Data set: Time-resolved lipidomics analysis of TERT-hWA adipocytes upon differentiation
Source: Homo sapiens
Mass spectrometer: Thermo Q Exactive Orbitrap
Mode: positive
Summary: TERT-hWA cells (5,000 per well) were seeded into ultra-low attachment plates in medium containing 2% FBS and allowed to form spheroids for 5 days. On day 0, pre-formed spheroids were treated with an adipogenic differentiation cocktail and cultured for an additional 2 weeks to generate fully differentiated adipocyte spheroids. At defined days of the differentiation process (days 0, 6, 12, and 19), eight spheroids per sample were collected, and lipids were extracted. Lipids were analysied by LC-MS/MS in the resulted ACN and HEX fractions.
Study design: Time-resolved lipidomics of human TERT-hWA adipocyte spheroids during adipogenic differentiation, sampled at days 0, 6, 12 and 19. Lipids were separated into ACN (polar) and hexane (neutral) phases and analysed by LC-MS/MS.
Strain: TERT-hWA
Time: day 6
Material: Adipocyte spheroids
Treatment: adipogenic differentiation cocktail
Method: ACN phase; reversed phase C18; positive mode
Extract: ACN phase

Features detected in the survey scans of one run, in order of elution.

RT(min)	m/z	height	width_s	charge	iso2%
29.45	297.2057	6.7e4	69	-	-
29.45	302.1593	4.9e4	32	-	-
29.50	538.8006	5.7e4	24	-	-
29.54	260.1860	1.5e5	671	-	-
29.54	325.1995	9.0e4	916	-	-
29.54	286.2381	7.7e4	1328	-	-
29.54	305.2455	7.5e4	42	-	-
29.54	538.1461	7.4e4	337	-	-
29.59	329.2108	4.7e4	16	-	-
29.63	268.1757	8.6e4	1089	-	-
29.63	350.2177	5.4e4	21	-	-
29.68	344.8662	1.3e5	1250	-	-
29.68	273.1391	5.5e4	26	-	-
29.68	323.1822	5.4e4	19	-	-
29.68	263.1253	4.6e4	19	-	-
29.68	322.8686	4.4e4	19	-	-
29.72	252.1890	1.1e5	846	-	-
29.72	300.2170	5.9e4	64	-	-
29.76	323.1470	1.3e5	706	-	-
29.76	260.1497	1.1e5	650	-	-
29.76	367.2102	5.4e4	16	-	-
29.76	278.1603	5.2e4	35	-	-
29.76	694.8330	4.8e4	21	-	-
29.81	311.1845	8.9e4	753	-	-
29.81	477.9060	5.9e4	19	-	-
29.81	588.5533	5.8e4	37	-	-
29.85	297.1314	1.1e5	626	-	-
29.85	369.1890	1.1e5	881	-	-
29.85	293.2101	8.2e4	711	-	-
29.85	258.1705	7.7e4	1221	-	-
29.85	774.2743	6.1e4	207	-	-
29.85	476.4192	4.9e4	13	-	-
29.90	468.8728	5.9e4	127	-	-
29.90	322.2957	5.3e4	43	-	-
29.90	369.2975	4.6e4	13	-	-
29.94	344.1049	1.2e5	1301	-	-
29.94	290.1602	1.1e5	517	-	-
29.94	268.1992	6.3e4	260	-	-
29.94	290.9527	5.6e4	56	-	-
29.94	256.1547	5.4e4	21	-	-
29.94	360.2376	5.1e4	19	-	-
29.94	688.5218	5.1e4	59	-	-
29.98	257.2114	5.6e4	74	-	-
30.03	450.3584	1.5e5	615	-	-
30.03	333.3002	1.1e5	945	-	-
30.03	253.2164	9.1e4	719	-	-
30.03	463.1316	6.7e4	188	-	-
30.03	310.2006	6.7e4	56	-	-
30.03	276.1447	6.3e4	146	-	-
30.03	325.2925	5.4e4	37	-	-
30.03	279.1944	5.3e4	66	-	-
30.07	304.1759	1.2e5	613	-	-
30.07	571.4619	1.2e5	759	-	-
30.07	367.1732	9.1e4	759	-	-
30.12	279.1803	7.3e4	777	-	-
30.12	524.3965	4.7e4	16	-	-
30.16	410.9403	5.7e4	64	-	-
30.16	359.2058	5.4e4	21	-	-
30.21	251.1264	1.3e5	775	-	-
30.21	279.1210	7.8e4	241	-	-
30.21	497.3981	7.1e4	342	-	-
30.21	402.3582	6.6e4	37	-	-
30.21	352.2339	6.6e4	196	-	-
30.21	346.0320	6.1e4	61	-	-
30.21	291.1569	5.3e4	40	-	-
30.21	477.3332	5.3e4	138	-	-
30.25	274.1651	1.5e5	692	-	-
30.25	429.2617	1.3e5	822	-	-
30.25	256.1759	8.8e4	1188	-	-
30.25	468.8156	7.1e4	700	-	-
30.25	538.8006	6.0e4	111	-	-
30.25	628.1942	5.6e4	50	-	-
30.25	371.8851	5.2e4	24	-	-
30.25	391.3113	5.2e4	66	-	-
30.30	644.4955	1.1e5	961	-	-
30.30	327.1785	1.0e5	674	-	-
30.30	477.9059	6.0e4	58	-	-
30.30	360.2019	5.1e4	35	-	-
30.30	286.2745	5.0e4	24	-	-
30.34	386.1519	1.4e5	1322	-	-
30.34	351.3304	9.8e4	841	-	-
30.34	288.2255	9.2e4	480	-	-
30.34	317.1362	8.7e4	889	-	-
30.34	470.8125	7.5e4	796	-	-
30.34	277.1780	7.0e4	970	-	-
30.34	290.2774	5.6e4	48	-	-
30.34	659.5144	5.2e4	16	-	-
30.34	427.2462	4.9e4	19	-	-
30.39	832.2418	6.4e4	133	-	-
30.39	563.8224	5.3e4	56	-	-
30.39	276.2619	5.2e4	58	-	-
30.43	352.2483	1.3e5	716	-	-
30.43	353.1575	8.2e4	737	-	-
30.43	377.2691	7.7e4	551	-	-
30.43	513.3716	7.1e4	77	-	-
30.43	495.8345	6.9e4	700	-	-
30.43	284.3315	6.1e4	125	-	-
30.43	369.2978	5.5e4	37	-	-
30.43	330.1914	5.3e4	61	-	-
30.47	400.2336	9.4e4	764	-	-
30.47	274.1886	7.9e4	703	-	-
30.47	439.8725	5.8e4	72	-	-
30.52	341.1576	1.6e5	703	-	-
30.52	320.2071	1.1e5	498	-	-
30.52	257.0999	7.6e4	948	-	-
30.52	555.4665	7.0e4	149	-	-
30.52	264.9101	6.1e4	34	-	-
30.52	286.1653	5.8e4	98	-	-
30.52	305.1721	5.6e4	40	-	-
30.52	252.2174	4.9e4	19	-	-
30.52	291.1940	4.6e4	29	-	-
30.56	314.1963	1.4e5	772	-	-
30.56	265.1050	7.2e4	202	-	-
30.61	313.1624	1.5e5	889	-	-
30.61	341.1946	8.1e4	623	-	-
30.61	585.4501	6.3e4	56	-	-
30.61	748.8543	5.8e4	32	-	-
30.61	493.8947	5.8e4	82	-	-
30.61	357.2040	4.8e4	16	-	-
30.65	262.0507	1.6e5	355	-	-
30.65	455.3140	7.3e4	1023	-	-
30.69	541.4512	8.4e4	825	-	-
30.69	281.1000	5.7e4	34	-	-
30.74	442.3020	1.1e5	910	-	-
30.74	251.1636	1.1e5	935	-	-
30.74	309.2839	6.4e4	345	-	-
30.74	646.4598	5.6e4	19	-	-
30.74	389.1126	4.9e4	51	-	-
30.78	534.8635	1.3e5	445	-	-
30.78	308.9406	1.3e5	353	-	-
30.78	385.1841	1.2e5	748	-	-
30.78	283.1156	1.2e5	581	-	-
30.78	400.8847	7.1e4	101	-	-
30.78	269.0745	6.7e4	101	-	-
30.78	306.2427	6.6e4	66	-	-
30.78	380.2285	6.4e4	183	-	-
30.78	273.1390	6.0e4	93	-	-
30.78	300.2170	5.7e4	48	-	-
30.78	402.3583	5.6e4	74	-	-
30.78	307.1892	5.0e4	21	-	-
30.78	311.2948	5.0e4	26	-	-
30.83	322.2956	5.8e4	61	-	-
30.83	367.2101	5.6e4	13	-	-
30.83	560.4235	5.5e4	34	-	-
30.87	385.2355	1.1e5	860	-	-
30.87	309.1678	9.7e4	634	-	-
30.92	301.9884	7.0e4	355	-	-
30.92	524.8346	6.6e4	50	-	-
30.92	300.1136	6.0e4	16	-	-
30.92	302.1597	4.9e4	21	-	-
30.96	466.8757	1.6e5	448	-	-
30.96	338.2691	1.3e5	615	-	-
30.96	273.9419	5.5e4	32	-	-
30.96	341.2672	5.2e4	19	-	-
30.96	300.2537	5.2e4	58	-	-
31.00	567.3220	1.4e5	862	-	-
31.05	378.2128	1.5e5	581	-	-
31.05	374.0634	5.9e4	32	-	-
31.05	560.5215	5.4e4	32	-	-
31.05	274.1714	5.3e4	21	-	-
31.09	276.1809	8.0e4	666	-	-
31.09	480.1586	8.0e4	825	-	-
31.09	367.2103	6.3e4	69	-	-
31.09	531.4777	5.8e4	13	-	-
31.14	306.9435	1.3e5	384	-	-
31.14	383.1688	8.6e4	788	-	-
31.14	456.8472	6.5e4	19	-	-
31.18	538.1458	6.0e4	45	-	-
31.18	307.1520	5.5e4	64	-	-
31.18	362.2270	5.4e4	24	-	-
31.22	262.1653	1.2e5	1025	-	-
31.22	288.1808	1.2e5	953	-	-
31.22	602.8508	1.1e5	276	-	-
31.22	281.1364	1.0e5	788	-	-
31.22	377.3268	8.6e4	703	-	-
31.22	271.2272	7.4e4	740	-	-
31.22	310.2231	7.0e4	1191	-	-
31.22	353.2300	5.8e4	40	-	-
31.22	536.8034	5.6e4	48	-	-
31.27	278.1318	8.3e4	796	-	-
31.27	253.1050	7.3e4	698	-	-
31.27	258.2068	6.6e4	50	-	-
31.31	397.1841	9.4e4	642	-	-
31.31	267.2687	5.5e4	37	-	-
31.31	477.3332	5.3e4	77	-	-
31.31	339.2885	5.1e4	21	-	-
31.36	281.0999	5.7e4	40	-	-
31.36	284.3314	5.4e4	21	-	-
31.40	362.2167	1.4e5	761	-	-
31.40	265.1421	1.0e5	623	-	-
31.40	738.8258	7.4e4	119	-	-
31.40	498.4007	6.9e4	188	-	-
31.40	818.7813	6.8e4	106	-	-
31.40	327.3819	6.1e4	48	-	-
31.40	387.1360	6.1e4	50	-	-
31.40	272.2588	6.0e4	146	-	-
31.40	803.5432	5.4e4	27	-	-
31.40	410.9404	5.1e4	34	-	-
31.44	339.1419	1.3e5	716	-	-
31.44	256.2638	1.3e5	767	-	-
